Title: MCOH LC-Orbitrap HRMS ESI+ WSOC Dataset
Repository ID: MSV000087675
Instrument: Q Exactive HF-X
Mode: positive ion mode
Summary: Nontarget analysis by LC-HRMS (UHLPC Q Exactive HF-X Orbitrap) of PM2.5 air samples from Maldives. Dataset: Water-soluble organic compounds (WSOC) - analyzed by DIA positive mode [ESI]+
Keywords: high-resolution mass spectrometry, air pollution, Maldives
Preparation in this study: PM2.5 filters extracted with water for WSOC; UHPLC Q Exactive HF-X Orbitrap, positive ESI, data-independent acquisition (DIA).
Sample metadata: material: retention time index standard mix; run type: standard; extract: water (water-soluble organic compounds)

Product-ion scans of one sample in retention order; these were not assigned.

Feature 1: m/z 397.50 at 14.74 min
{"peakList": [[59.0606, 1000], [80.9552, 74], [89.0658, 54], [91.0594, 49], [113.0345, 49], [113.0597, 70], [114.0914, 54], [128.9535, 104], [132.0032, 151], [179.9936, 62], [244.0928, 53], [284.0852, 90], [344.0290, 56], [387.9928, 51]]}

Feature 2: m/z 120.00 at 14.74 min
{"peakList": [[55.0545, 163], [58.0290, 150], [58.0654, 1000], [59.0494, 705], [59.0606, 183], [59.0732, 740], [60.0446, 474], [65.0387, 121], [69.0699, 129], [91.0593, 127], [95.0646, 203], [98.9875, 331], [100.0790, 302], [118.0862, 513]]}

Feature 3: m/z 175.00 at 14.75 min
{"peakList": [[51.0233, 93], [65.0387, 127], [68.9794, 78], [104.0518, 42], [116.0494, 46], [136.0215, 1000], [137.0250, 68], [138.0173, 45]]}

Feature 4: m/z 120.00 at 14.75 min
{"peakList": [[55.0545, 180], [58.0290, 129], [58.0653, 1000], [59.0494, 907], [59.0606, 173], [59.0732, 732], [60.0446, 539], [67.0543, 125], [69.0699, 176], [91.0594, 151], [95.0646, 199], [98.9875, 368], [100.0790, 272], [118.0862, 506]]}

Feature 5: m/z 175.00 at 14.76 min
{"peakList": [[50.0155, 45], [51.0233, 121], [65.0387, 163], [68.9794, 96], [109.0106, 44], [116.0494, 51], [136.0215, 1000], [137.0250, 71], [138.0173, 46]]}

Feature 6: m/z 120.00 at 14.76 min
{"peakList": [[55.0545, 174], [58.0289, 119], [58.0653, 1000], [59.0493, 694], [59.0606, 209], [59.0731, 741], [60.0446, 485], [62.9292, 133], [69.0699, 152], [91.0593, 129], [95.0646, 199], [98.9875, 383], [100.0790, 247], [118.0862, 509]]}

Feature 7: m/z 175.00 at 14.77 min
{"peakList": [[51.0233, 101], [65.0387, 141], [68.9794, 93], [104.0518, 42], [109.0106, 42], [116.0494, 49], [136.0215, 1000], [137.0250, 77], [138.0173, 42]]}

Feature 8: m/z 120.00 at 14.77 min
{"peakList": [[55.0545, 198], [58.0290, 148], [58.0653, 1000], [59.0494, 749], [59.0606, 208], [59.0732, 762], [60.0446, 557], [62.9292, 162], [69.0699, 169], [91.0593, 150], [95.0646, 206], [98.9875, 389], [100.0790, 298], [118.0862, 534]]}

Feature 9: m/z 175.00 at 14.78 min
{"peakList": [[50.0155, 44], [51.0233, 114], [62.9292, 42], [65.0387, 139], [68.9794, 86], [104.0518, 50], [116.0494, 53], [136.0215, 1000], [137.0250, 72], [138.0173, 43], [138.9926, 66]]}

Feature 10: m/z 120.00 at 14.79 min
{"peakList": [[55.0545, 212], [58.0290, 114], [58.0653, 1000], [59.0494, 646], [59.0606, 252], [59.0731, 795], [60.0446, 495], [62.9292, 154], [69.0699, 161], [91.0593, 144], [95.0646, 207], [98.9875, 354], [100.0790, 251], [118.0862, 590]]}

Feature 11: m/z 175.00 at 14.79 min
{"peakList": [[51.0233, 95], [65.0387, 132], [68.9794, 82], [104.0518, 43], [116.0494, 46], [136.0215, 1000], [137.0250, 71], [138.0173, 45]]}

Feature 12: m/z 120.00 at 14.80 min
{"peakList": [[55.0545, 224], [58.0290, 144], [58.0653, 1000], [59.0493, 837], [59.0606, 213], [59.0732, 732], [60.0446, 542], [67.0543, 130], [69.0699, 198], [91.0594, 153], [95.0646, 203], [98.9875, 419], [100.0790, 261], [118.0862, 512]]}
